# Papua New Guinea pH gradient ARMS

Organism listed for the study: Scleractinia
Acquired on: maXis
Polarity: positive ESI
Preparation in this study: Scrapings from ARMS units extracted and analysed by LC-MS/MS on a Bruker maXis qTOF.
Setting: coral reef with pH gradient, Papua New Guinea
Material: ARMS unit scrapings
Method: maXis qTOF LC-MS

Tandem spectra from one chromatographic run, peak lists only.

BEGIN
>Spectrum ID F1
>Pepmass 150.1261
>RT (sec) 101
#Product m/z | Relative
135.104 | 999
136.107 | 302
134.096 | 288
120.081 | 270
119.075 | 164
121.090 | 164
92.058 | 154
122.099 | 139
107.080 | 136
150.123 | 126
116.933 | 109
137.146 | 55
END

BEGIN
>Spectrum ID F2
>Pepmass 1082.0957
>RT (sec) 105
#Product m/z | Relative
161.108 | 999
144.079 | 688
145.081 | 354
158.972 | 206
489.552 | 200
117.059 | 163
162.116 | 160
135.004 | 151
157.038 | 139
163.114 | 128
809.713 | 102
857.963 | 90
945.964 | 90
943.992 | 78
959.731 | 75
158.055 | 73
924.693 | 49
311.148 | 46
922.056 | 46
END

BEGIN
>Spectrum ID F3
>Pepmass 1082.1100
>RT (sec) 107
#Product m/z | Relative
161.106 | 999
144.080 | 627
143.074 | 277
115.057 | 114
142.063 | 114
173.025 | 114
158.050 | 105
944.010 | 105
162.107 | 98
949.400 | 91
907.794 | 86
943.962 | 86
904.625 | 84
949.639 | 70
944.978 | 67
969.644 | 63
999.517 | 49
994.584 | 44
146.037 | 42
922.018 | 39
END

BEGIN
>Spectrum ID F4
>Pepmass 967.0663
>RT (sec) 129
#Product m/z | Relative
921.999 | 999
922.989 | 400
924.003 | 350
709.268 | 139
868.698 | 130
921.777 | 107
872.022 | 92
927.005 | 83
928.148 | 83
608.020 | 77
918.716 | 71
922.793 | 65
826.687 | 59
938.925 | 59
925.352 | 56
923.361 | 50
924.401 | 50
929.734 | 47
END

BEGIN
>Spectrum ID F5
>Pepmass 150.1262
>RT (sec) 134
#Product m/z | Relative
135.104 | 999
134.096 | 379
116.931 | 183
62.036 | 139
148.113 | 132
124.017 | 128
121.081 | 121
120.086 | 119
119.070 | 117
91.058 | 112
150.125 | 112
134.943 | 110
118.062 | 99
122.086 | 99
136.107 | 97
136.067 | 51
133.089 | 42
END

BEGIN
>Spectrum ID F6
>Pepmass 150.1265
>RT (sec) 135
#Product m/z | Relative
134.095 | 999
135.104 | 534
120.079 | 256
130.069 | 124
136.108 | 118
108.906 | 116
134.027 | 91
134.154 | 47
135.891 | 34
105.055 | 32
END

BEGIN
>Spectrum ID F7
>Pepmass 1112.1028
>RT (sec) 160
#Product m/z | Relative
159.089 | 999
117.014 | 254
431.344 | 197
107.969 | 178
161.099 | 146
132.081 | 140
160.094 | 140
195.226 | 136
161.142 | 127
193.830 | 120
191.122 | 114
944.031 | 111
956.805 | 105
1042.992 | 86
939.902 | 67
197.030 | 57
END

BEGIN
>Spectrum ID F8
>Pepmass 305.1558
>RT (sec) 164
#Product m/z | Relative
305.159 | 999
141.971 | 247
218.082 | 231
134.039 | 228
132.997 | 212
100.995 | 202
184.952 | 202
164.071 | 193
161.066 | 190
137.074 | 180
152.034 | 180
165.096 | 180
193.061 | 180
97.992 | 173
260.195 | 167
97.080 | 164
118.910 | 164
139.008 | 161
158.042 | 161
157.103 | 157
110.070 | 154
139.050 | 154
149.127 | 148
157.078 | 148
145.058 | 145
196.893 | 145
278.101 | 145
167.033 | 141
211.141 | 141
244.911 | 141
139.088 | 135
226.991 | 135
246.150 | 135
103.053 | 129
171.091 | 125
187.093 | 125
END

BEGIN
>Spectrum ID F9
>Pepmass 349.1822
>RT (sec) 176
#Product m/z | Relative
349.182 | 999
250.975 | 239
116.069 | 233
241.027 | 185
235.126 | 172
306.156 | 155
206.994 | 152
101.025 | 148
139.095 | 146
185.109 | 144
199.007 | 144
185.071 | 141
155.121 | 139
191.097 | 137
268.064 | 137
135.069 | 135
257.100 | 135
287.087 | 135
233.009 | 133
252.851 | 133
179.141 | 131
274.120 | 126
129.102 | 124
161.054 | 124
175.120 | 120
157.098 | 118
177.987 | 115
127.036 | 113
115.087 | 111
273.112 | 111
240.126 | 109
290.147 | 109
226.030 | 107
270.952 | 107
324.094 | 104
347.162 | 104
END

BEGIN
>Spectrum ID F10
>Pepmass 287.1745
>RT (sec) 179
#Product m/z | Relative
105.070 | 999
218.924 | 230
148.073 | 203
127.099 | 195
173.046 | 192
200.092 | 187
174.147 | 179
185.103 | 179
96.012 | 176
170.059 | 176
131.017 | 173
217.040 | 171
143.114 | 162
171.101 | 162
173.987 | 162
160.080 | 160
216.077 | 160
220.091 | 160
129.100 | 157
182.957 | 157
198.953 | 157
106.073 | 152
158.067 | 152
239.088 | 152
143.071 | 149
253.177 | 149
164.962 | 146
103.057 | 144
195.076 | 144
196.871 | 144
116.069 | 138
178.019 | 138
210.075 | 138
260.070 | 138
114.105 | 135
120.080 | 135
END

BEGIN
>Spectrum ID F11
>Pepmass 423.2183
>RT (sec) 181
#Product m/z | Relative
423.217 | 999
359.134 | 251
402.701 | 230
129.102 | 224
382.240 | 224
319.396 | 221
311.135 | 212
404.136 | 212
242.166 | 203
130.057 | 200
403.320 | 197
403.732 | 197
171.109 | 191
397.073 | 185
316.883 | 182
373.232 | 182
285.101 | 176
114.052 | 174
198.138 | 174
303.044 | 174
174.087 | 170
281.106 | 170
337.991 | 168
357.010 | 168
236.116 | 165
325.191 | 165
145.101 | 161
218.118 | 161
245.139 | 161
165.077 | 159
260.134 | 159
355.158 | 159
169.095 | 155
344.420 | 155
END

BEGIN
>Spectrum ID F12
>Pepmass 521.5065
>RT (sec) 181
#Product m/z | Relative
498.486 | 999
271.078 | 455
519.175 | 295
417.166 | 291
187.148 | 280
337.143 | 268
301.179 | 264
307.666 | 260
357.220 | 260
229.131 | 257
451.486 | 257
189.100 | 253
442.495 | 253
245.110 | 241
374.132 | 241
462.994 | 241
510.552 | 237
430.134 | 233
466.188 | 233
309.127 | 229
345.200 | 229
498.283 | 229
428.188 | 225
463.098 | 225
110.070 | 222
298.103 | 222
404.488 | 222
423.158 | 222
173.091 | 218
269.108 | 218
324.180 | 218
395.473 | 218
279.098 | 214
480.946 | 214
337.099 | 210
358.223 | 210
END

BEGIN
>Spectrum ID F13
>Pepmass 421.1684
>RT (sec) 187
#Product m/z | Relative
421.167 | 999
363.159 | 400
237.040 | 196
242.095 | 184
215.077 | 181
363.226 | 181
169.141 | 171
387.162 | 171
313.664 | 166
110.070 | 161
236.045 | 156
292.906 | 156
366.187 | 156
367.681 | 156
157.093 | 154
382.209 | 154
173.078 | 151
268.055 | 151
355.822 | 151
292.205 | 148
367.967 | 148
277.060 | 146
328.895 | 146
165.092 | 143
187.102 | 143
231.094 | 143
243.102 | 143
305.156 | 141
175.084 | 138
244.908 | 138
253.064 | 138
376.117 | 138
218.974 | 136
300.927 | 136
199.105 | 133
251.108 | 133
END

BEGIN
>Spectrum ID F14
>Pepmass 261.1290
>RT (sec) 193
#Product m/z | Relative
160.074 | 999
185.046 | 227
110.074 | 224
252.962 | 209
118.931 | 197
131.008 | 181
195.032 | 181
162.078 | 178
177.019 | 178
117.061 | 175
143.161 | 175
181.069 | 175
123.115 | 169
143.071 | 169
174.011 | 169
254.954 | 169
185.095 | 166
144.065 | 160
203.090 | 160
119.075 | 157
131.049 | 157
161.074 | 154
148.897 | 151
213.045 | 151
159.095 | 145
245.095 | 145
144.041 | 141
216.051 | 141
124.890 | 138
170.058 | 135
236.945 | 126
170.090 | 123
111.056 | 120
196.915 | 117
136.918 | 114
157.023 | 111
END

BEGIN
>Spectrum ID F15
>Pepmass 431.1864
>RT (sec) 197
#Product m/z | Relative
227.089 | 999
228.092 | 261
136.077 | 234
343.084 | 175
185.098 | 173
155.047 | 168
290.022 | 168
157.101 | 163
250.096 | 156
322.005 | 154
229.147 | 149
347.148 | 149
129.106 | 146
157.076 | 146
216.074 | 146
185.159 | 144
128.102 | 139
200.129 | 139
319.866 | 139
122.055 | 136
173.127 | 136
359.168 | 136
130.053 | 134
295.029 | 134
298.093 | 134
348.306 | 134
112.086 | 132
240.083 | 132
296.113 | 132
187.107 | 129
369.171 | 129
128.084 | 124
148.060 | 124
184.108 | 122
197.125 | 122
308.179 | 119
END

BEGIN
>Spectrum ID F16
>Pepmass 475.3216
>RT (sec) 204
#Product m/z | Relative
475.326 | 999
277.128 | 101
335.208 | 101
421.743 | 101
224.068 | 99
213.091 | 97
284.087 | 95
350.757 | 92
242.925 | 90
146.018 | 89
268.084 | 89
117.063 | 86
201.149 | 85
384.991 | 85
325.952 | 84
136.076 | 82
304.087 | 82
473.273 | 80
171.026 | 78
361.112 | 76
380.176 | 76
109.103 | 74
189.055 | 73
200.179 | 73
422.245 | 73
121.098 | 72
185.157 | 70
253.165 | 70
292.089 | 70
315.029 | 70
410.969 | 70
128.064 | 69
253.079 | 67
303.109 | 67
333.189 | 67
303.071 | 66
END

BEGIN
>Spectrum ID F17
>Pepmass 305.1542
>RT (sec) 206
#Product m/z | Relative
305.156 | 999
182.075 | 209
277.083 | 147
239.898 | 145
120.076 | 132
199.094 | 132
213.091 | 132
228.147 | 132
197.888 | 130
136.076 | 128
151.009 | 128
226.910 | 128
127.099 | 126
287.131 | 126
95.057 | 124
222.961 | 120
244.152 | 117
246.131 | 117
285.084 | 117
294.004 | 117
149.103 | 115
172.941 | 115
107.969 | 113
150.043 | 113
192.039 | 109
247.068 | 109
263.871 | 109
286.056 | 107
294.075 | 107
174.061 | 105
206.920 | 102
139.050 | 100
196.062 | 100
162.139 | 98
129.099 | 96
209.046 | 96
END

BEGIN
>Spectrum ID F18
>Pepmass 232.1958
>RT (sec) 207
#Product m/z | Relative
232.196 | 999
223.189 | 678
222.185 | 321
224.201 | 167
189.984 | 127
218.179 | 123
210.197 | 121
217.175 | 121
177.128 | 119
133.066 | 116
195.012 | 114
208.199 | 114
215.200 | 114
110.100 | 110
143.071 | 110
192.942 | 110
189.009 | 108
91.057 | 107
112.111 | 107
115.048 | 107
173.958 | 107
196.163 | 107
98.061 | 105
162.918 | 105
165.064 | 105
127.115 | 101
END

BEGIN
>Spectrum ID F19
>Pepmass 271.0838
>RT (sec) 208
#Product m/z | Relative
271.085 | 999
127.099 | 248
183.146 | 180
212.117 | 156
266.126 | 143
121.999 | 137
92.081 | 133
98.098 | 133
138.092 | 131
162.066 | 127
120.087 | 125
135.121 | 125
170.046 | 121
173.099 | 121
146.101 | 119
214.159 | 119
242.086 | 117
123.070 | 115
130.053 | 115
220.978 | 111
174.111 | 108
215.072 | 106
215.095 | 106
136.072 | 104
197.170 | 100
219.953 | 100
133.970 | 96
136.872 | 96
171.034 | 96
243.093 | 96
162.941 | 94
181.070 | 94
100.091 | 90
108.089 | 90
114.935 | 90
235.996 | 82
END

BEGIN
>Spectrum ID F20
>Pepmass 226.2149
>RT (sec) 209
#Product m/z | Relative
217.212 | 999
224.199 | 684
208.209 | 588
226.216 | 380
154.156 | 242
206.891 | 194
196.968 | 191
101.953 | 183
157.955 | 180
179.125 | 180
156.007 | 177
97.064 | 175
126.130 | 172
126.081 | 169
163.936 | 169
149.089 | 166
195.015 | 166
192.942 | 163
216.197 | 163
159.037 | 160
222.226 | 160
127.971 | 158
195.060 | 155
210.196 | 155
122.947 | 152
203.189 | 152
208.026 | 152
121.103 | 149
200.019 | 146
223.226 | 144
164.020 | 141
117.985 | 138
129.967 | 135
195.903 | 132
160.988 | 127
163.974 | 127
END

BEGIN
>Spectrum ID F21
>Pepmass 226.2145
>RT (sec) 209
#Product m/z | Relative
217.212 | 999
224.198 | 438
208.207 | 420
215.195 | 304
204.002 | 297
220.206 | 275
190.935 | 271
101.954 | 252
127.079 | 245
183.005 | 245
121.103 | 234
189.971 | 234
175.005 | 230
142.973 | 226
218.200 | 219
133.140 | 215
207.103 | 215
127.968 | 212
223.205 | 204
196.213 | 200
162.928 | 193
114.092 | 182
139.991 | 182
97.996 | 178
141.954 | 175
150.026 | 171
171.977 | 171
131.004 | 167
171.008 | 167
112.113 | 163
209.208 | 163
223.086 | 163
160.983 | 156
206.162 | 156
103.055 | 152
END

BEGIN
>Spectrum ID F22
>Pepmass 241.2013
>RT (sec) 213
#Product m/z | Relative
209.194 | 999
232.197 | 410
223.190 | 394
208.204 | 371
224.202 | 306
200.188 | 303
205.180 | 283
210.186 | 283
214.191 | 241
106.071 | 234
222.184 | 234
97.095 | 225
239.207 | 225
217.187 | 218
151.120 | 215
125.117 | 208
164.160 | 208
133.103 | 205
196.168 | 205
139.006 | 202
124.073 | 192
163.075 | 192
206.192 | 189
156.943 | 185
238.213 | 176
114.957 | 172
165.015 | 172
184.879 | 172
218.200 | 172
216.205 | 169
225.205 | 166
188.993 | 163
203.155 | 163
189.091 | 160
211.216 | 160
179.898 | 156
END

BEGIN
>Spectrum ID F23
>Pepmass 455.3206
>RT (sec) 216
#Product m/z | Relative
229.156 | 999
199.176 | 321
341.100 | 256
210.141 | 222
178.963 | 219
286.093 | 215
370.767 | 212
114.105 | 209
300.058 | 209
193.086 | 206
324.904 | 203
139.046 | 200
205.094 | 200
182.879 | 197
216.097 | 197
388.075 | 197
120.083 | 194
158.972 | 194
164.147 | 194
200.069 | 190
259.118 | 190
294.178 | 187
302.888 | 187
396.268 | 184
246.134 | 181
175.131 | 178
230.155 | 178
425.692 | 178
185.157 | 175
358.138 | 175
130.064 | 172
189.113 | 172
245.912 | 172
399.472 | 172
453.253 | 172
319.055 | 169
END

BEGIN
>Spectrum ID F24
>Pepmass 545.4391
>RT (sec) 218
#Product m/z | Relative
545.443 | 999
368.456 | 204
141.102 | 188
136.075 | 186
315.057 | 186
362.736 | 186
239.112 | 178
501.593 | 178
395.987 | 170
503.415 | 165
235.113 | 162
300.185 | 152
451.496 | 152
462.186 | 149
471.997 | 149
187.096 | 146
419.241 | 146
208.066 | 144
230.090 | 144
508.117 | 144
171.083 | 141
229.113 | 141
245.129 | 141
351.134 | 141
366.152 | 141
508.031 | 141
120.041 | 139
166.078 | 139
280.192 | 139
432.109 | 139
208.155 | 136
288.160 | 136
337.109 | 136
230.066 | 133
270.137 | 133
146.994 | 131
END

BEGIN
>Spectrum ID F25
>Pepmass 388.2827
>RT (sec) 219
#Product m/z | Relative
388.286 | 999
115.042 | 171
233.073 | 167
324.810 | 158
139.128 | 154
370.271 | 145
110.095 | 142
240.907 | 142
271.116 | 142
309.112 | 142
344.313 | 142
201.135 | 136
152.085 | 134
159.095 | 134
309.203 | 131
151.136 | 129
149.024 | 127
162.920 | 127
285.134 | 127
352.126 | 127
257.062 | 125
325.105 | 125
113.109 | 122
126.091 | 122
261.133 | 122
215.062 | 120
225.109 | 120
102.035 | 118
133.107 | 116
211.919 | 116
132.081 | 113
197.122 | 111
207.100 | 111
229.143 | 111
309.150 | 111
192.989 | 109
END

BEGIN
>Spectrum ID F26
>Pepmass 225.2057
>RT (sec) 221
#Product m/z | Relative
225.207 | 999
216.201 | 563
211.192 | 185
101.951 | 122
215.198 | 101
208.209 | 98
125.121 | 78
202.186 | 78
154.136 | 77
175.073 | 75
119.120 | 71
176.109 | 71
223.205 | 71
182.099 | 68
134.939 | 67
192.166 | 65
162.055 | 64
96.078 | 62
172.133 | 61
214.925 | 59
217.211 | 59
98.096 | 57
133.101 | 55
176.078 | 55
116.973 | 54
140.953 | 53
163.941 | 53
202.115 | 53
105.882 | 52
210.228 | 52
217.827 | 52
216.973 | 51
177.170 | 50
END

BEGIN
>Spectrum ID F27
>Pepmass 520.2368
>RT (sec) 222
#Product m/z | Relative
520.241 | 999
448.713 | 390
498.495 | 348
451.499 | 342
507.504 | 297
470.700 | 239
395.486 | 226
395.417 | 219
265.071 | 216
480.475 | 216
489.103 | 216
461.712 | 213
307.037 | 206
451.717 | 203
256.080 | 200
297.124 | 200
370.078 | 200
394.033 | 200
101.071 | 197
478.092 | 197
492.939 | 193
297.162 | 190
438.208 | 190
517.745 | 190
210.110 | 187
213.083 | 187
272.107 | 187
401.148 | 187
461.754 | 187
517.215 | 184
360.226 | 177
363.366 | 177
385.476 | 177
165.059 | 174
451.992 | 174
148.062 | 171
END

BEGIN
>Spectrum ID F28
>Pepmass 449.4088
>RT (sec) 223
#Product m/z | Relative
449.409 | 999
308.161 | 173
103.053 | 163
212.206 | 138
224.200 | 136
226.072 | 136
304.119 | 136
264.072 | 134
307.121 | 125
370.947 | 125
293.179 | 123
368.139 | 123
107.049 | 119
157.985 | 119
133.101 | 117
242.110 | 117
129.104 | 115
314.930 | 115
244.093 | 113
262.128 | 113
273.119 | 113
324.076 | 111
406.287 | 111
338.130 | 109
130.994 | 107
155.015 | 107
254.106 | 107
354.128 | 107
151.147 | 105
286.130 | 105
304.160 | 105
360.149 | 105
273.892 | 102
289.151 | 100
431.196 | 100
431.410 | 100
END

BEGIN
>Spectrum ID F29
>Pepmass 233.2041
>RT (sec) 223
#Product m/z | Relative
210.202 | 999
224.201 | 258
208.203 | 146
196.186 | 119
215.192 | 94
211.204 | 91
194.188 | 72
201.196 | 61
233.203 | 53
231.147 | 50
197.186 | 49
187.185 | 39
195.187 | 35
206.187 | 34
223.190 | 33
133.124 | 30
174.158 | 30
183.086 | 29
130.094 | 28
216.192 | 25
138.127 | 25
126.129 | 24
214.188 | 24
125.117 | 24
99.993 | 23
174.121 | 23
202.195 | 23
122.103 | 23
132.129 | 23
153.137 | 23
215.227 | 23
220.206 | 23
231.197 | 23
129.136 | 22
180.984 | 22
217.178 | 22
END

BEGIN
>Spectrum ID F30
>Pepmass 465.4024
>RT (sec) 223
#Product m/z | Relative
465.404 | 999
447.401 | 184
448.391 | 180
212.195 | 155
120.077 | 148
230.969 | 102
144.048 | 99
141.066 | 95
346.121 | 93
249.096 | 92
173.127 | 90
328.036 | 90
292.089 | 89
309.911 | 89
200.053 | 87
208.198 | 86
190.045 | 84
396.225 | 84
429.364 | 84
249.118 | 83
231.072 | 81
162.918 | 80
353.218 | 80
444.689 | 80
163.035 | 78
223.146 | 78
130.092 | 77
358.824 | 77
269.092 | 75
380.009 | 75
439.930 | 75
463.383 | 75
184.100 | 73
281.200 | 73
303.099 | 73
391.147 | 73
END
